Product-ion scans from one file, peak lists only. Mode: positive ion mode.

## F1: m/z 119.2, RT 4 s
mz: [57.8, 58.8, 71.8, 72.8, 92.9]
intensity: [181, 245, 999, 167, 21]

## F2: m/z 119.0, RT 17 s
mz: [57.8, 58.8, 71.8, 72.8]
intensity: [135, 110, 999, 94]

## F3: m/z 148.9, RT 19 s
mz: [101.9, 129.8, 130.9]
intensity: [175, 999, 135]

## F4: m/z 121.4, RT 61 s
mz: [69.0, 74.9, 79.0, 92.1, 92.8, 93.8, 100.7, 102.9, 104.0, 105.0, 109.7, 112.5, 118.9]
intensity: [25, 72, 51, 59, 638, 999, 26, 115, 508, 53, 105, 138, 31]

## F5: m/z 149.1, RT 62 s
mz: [101.9, 129.9, 130.9]
intensity: [144, 999, 185]

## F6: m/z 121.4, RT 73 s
mz: [74.9, 80.0, 80.9, 92.9, 93.9, 103.0, 104.0, 105.0, 109.9, 113.0, 117.9]
intensity: [65, 42, 110, 999, 865, 177, 278, 102, 237, 34, 70]

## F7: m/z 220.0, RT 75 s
mz: [101.9, 116.8, 118.0, 118.9, 132.8, 148.0, 160.0, 173.0, 174.0, 175.1, 176.0, 177.1, 190.0, 191.1, 201.0, 202.0, 203.0, 208.1]
intensity: [74, 217, 78, 489, 170, 107, 89, 101, 92, 97, 406, 117, 69, 89, 999, 699, 142, 78]

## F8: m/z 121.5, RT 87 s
mz: [73.0, 74.9, 79.9, 91.9, 92.8, 93.8, 95.0, 100.8, 101.3, 102.8, 103.8, 104.4, 104.9, 109.9, 110.4, 112.4]
intensity: [27, 58, 33, 29, 545, 999, 28, 41, 22, 57, 543, 22, 40, 123, 34, 99]

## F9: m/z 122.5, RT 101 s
mz: [54.9, 96.0, 96.7, 100.2, 101.9, 104.1, 107.5, 113.7, 122.2]
intensity: [71, 36, 92, 71, 70, 164, 42, 999, 65]

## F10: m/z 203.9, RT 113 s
mz: [69.8, 73.8, 97.9, 100.2, 112.8, 142.9, 157.0, 157.9, 161.6, 167.0, 174.3, 175.0, 182.9, 184.9, 186.0, 187.1, 191.3, 192.0]
intensity: [67, 73, 54, 52, 264, 692, 104, 134, 51, 98, 92, 173, 56, 999, 614, 49, 40, 64]

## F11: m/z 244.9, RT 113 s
mz: [111.9, 119.9, 129.0, 146.9, 148.0, 181.0, 184.0, 185.0, 198.1, 200.0, 209.0, 213.9, 217.0, 226.0, 227.0, 228.0, 235.2, 235.9]
intensity: [32, 134, 82, 214, 55, 154, 36, 92, 52, 57, 59, 44, 351, 406, 999, 143, 41, 44]

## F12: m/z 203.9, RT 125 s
mz: [73.9, 83.8, 112.9, 142.9, 144.0, 158.0, 159.0, 161.0, 167.0, 175.1, 179.8, 183.0, 184.5, 185.0, 185.9, 187.1, 191.9, 194.5]
intensity: [50, 51, 304, 617, 101, 205, 52, 75, 59, 144, 61, 151, 62, 999, 438, 77, 63, 75]

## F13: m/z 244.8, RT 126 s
mz: [112.0, 114.9, 119.9, 129.0, 130.0, 147.0, 181.0, 185.0, 198.1, 199.1, 200.0, 209.1, 216.1, 217.0, 226.1, 227.0, 228.0, 234.9]
intensity: [38, 52, 123, 115, 42, 284, 198, 92, 65, 47, 67, 83, 68, 344, 468, 999, 172, 72]

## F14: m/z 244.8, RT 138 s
mz: [119.9, 129.0, 146.9, 147.9, 181.0, 184.0, 185.0, 198.1, 199.1, 199.9, 209.1, 214.1, 216.0, 217.0, 226.0, 227.0, 227.9, 235.9]
intensity: [132, 73, 202, 57, 204, 34, 94, 54, 46, 35, 43, 34, 33, 337, 310, 999, 146, 36]

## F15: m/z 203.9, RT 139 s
mz: [69.9, 73.8, 97.8, 112.8, 113.9, 142.9, 144.1, 157.0, 158.2, 167.0, 173.0, 175.1, 176.1, 182.9, 184.9, 186.0, 191.9, 194.1]
intensity: [52, 76, 62, 372, 53, 574, 55, 65, 129, 56, 44, 104, 45, 107, 999, 374, 110, 129]

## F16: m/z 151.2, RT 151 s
mz: [103.8, 104.9, 109.8, 127.8, 132.9, 133.9, 139.2]
intensity: [221, 28, 101, 24, 999, 111, 49]

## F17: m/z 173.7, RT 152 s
mz: [90.9, 116.9, 119.0, 126.9, 127.8, 129.0, 131.0, 132.0, 145.0, 146.0, 154.9, 156.0, 156.9, 159.1, 160.4, 163.8, 164.9, 165.5]
intensity: [90, 271, 90, 582, 328, 183, 999, 262, 539, 500, 275, 216, 86, 96, 597, 106, 229, 128]

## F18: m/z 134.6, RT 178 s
mz: [85.9, 86.8, 87.9, 89.0, 105.9, 106.8, 113.3, 115.9, 116.7, 122.2, 124.9, 125.5]
intensity: [999, 183, 604, 27, 60, 185, 22, 436, 33, 40, 559, 68]

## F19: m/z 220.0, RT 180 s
mz: [83.8, 89.9, 102.0, 117.0, 119.0, 120.1, 132.0, 147.9, 173.0, 175.0, 176.1, 177.1, 190.9, 192.0, 201.0, 202.0, 203.1, 211.7]
intensity: [88, 216, 89, 148, 432, 101, 92, 95, 127, 149, 343, 101, 114, 86, 999, 817, 153, 129]

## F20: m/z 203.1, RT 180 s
mz: [73.0, 85.9, 97.0, 107.3, 111.9, 126.0, 148.0, 156.1, 160.0, 161.2, 174.1, 175.1, 184.4, 187.1]
intensity: [92, 146, 80, 91, 54, 363, 611, 69, 274, 109, 999, 201, 300, 146]

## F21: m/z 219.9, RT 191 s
mz: [89.8, 101.9, 116.9, 118.9, 130.0, 148.0, 159.0, 159.9, 173.0, 175.0, 175.9, 183.2, 190.9, 201.0, 202.0, 203.0, 210.4, 211.0]
intensity: [165, 61, 86, 259, 81, 61, 66, 59, 214, 129, 275, 90, 75, 999, 654, 101, 103, 60]

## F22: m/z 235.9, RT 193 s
mz: [69.8, 109.9, 110.9, 117.9, 137.9, 162.0, 163.0, 165.9, 166.9, 190.0, 191.0, 207.0, 208.0, 217.0, 218.1]
intensity: [65, 452, 23, 34, 123, 560, 73, 999, 79, 197, 61, 627, 73, 196, 106]

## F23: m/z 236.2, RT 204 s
mz: [69.9, 109.9, 110.9, 137.9, 162.0, 163.0, 165.9, 166.9, 190.0, 191.0, 207.0, 208.0, 209.2, 217.1, 218.0]
intensity: [59, 409, 27, 128, 516, 56, 999, 83, 192, 59, 617, 83, 27, 161, 104]

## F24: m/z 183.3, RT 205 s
mz: [135.9, 136.9, 164.0, 165.0, 165.9]
intensity: [199, 30, 25, 999, 161]

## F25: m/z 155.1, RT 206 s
mz: [72.8, 81.1, 82.7, 83.8, 84.8, 95.0, 99.0, 107.1, 109.1, 109.9, 110.9, 112.9, 118.9, 126.1, 127.0, 137.1, 138.0, 138.9]
intensity: [166, 127, 126, 450, 218, 131, 304, 125, 320, 999, 223, 240, 233, 155, 250, 370, 157, 235]

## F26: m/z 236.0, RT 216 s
mz: [69.8, 109.9, 110.9, 137.9, 162.0, 163.0, 166.0, 166.9, 190.0, 191.0, 207.0, 208.0, 217.0, 218.0]
intensity: [68, 461, 27, 117, 544, 67, 999, 81, 182, 60, 573, 76, 196, 93]

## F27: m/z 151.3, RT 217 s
mz: [80.9, 103.9, 104.9, 109.9, 127.9, 130.4, 132.0, 132.9, 133.9, 139.3]
intensity: [43, 292, 37, 134, 38, 53, 27, 999, 137, 116]

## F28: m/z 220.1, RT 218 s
mz: [109.8, 133.8, 149.0, 151.0, 152.2, 175.2, 176.0, 177.0, 178.1, 193.2, 202.3, 203.2]
intensity: [23, 22, 145, 120, 48, 23, 36, 999, 172, 27, 22, 31]

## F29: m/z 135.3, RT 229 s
mz: [85.9, 86.9, 87.9, 88.9, 90.8, 105.9, 106.9, 108.0, 116.0, 118.8, 125.4]
intensity: [241, 76, 142, 30, 56, 26, 177, 24, 63, 999, 76]

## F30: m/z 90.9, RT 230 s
mz: [61.3, 61.8, 62.8, 71.8]
intensity: [509, 999, 72, 505]

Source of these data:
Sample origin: Streptomyces coelicolor
Acquired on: LTQ FT
Preparation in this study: nanoDESI-MS directly from colonies on agar; polar and non-polar extraction solvents; LTQ FT instrument.
Material: colony on agar
Method: nanoDESI-MS polar
Treatment: HYM signaling metabolite
Time: day 2
Study: Streptomyces coelicolor vs. bacterial signaling molecules
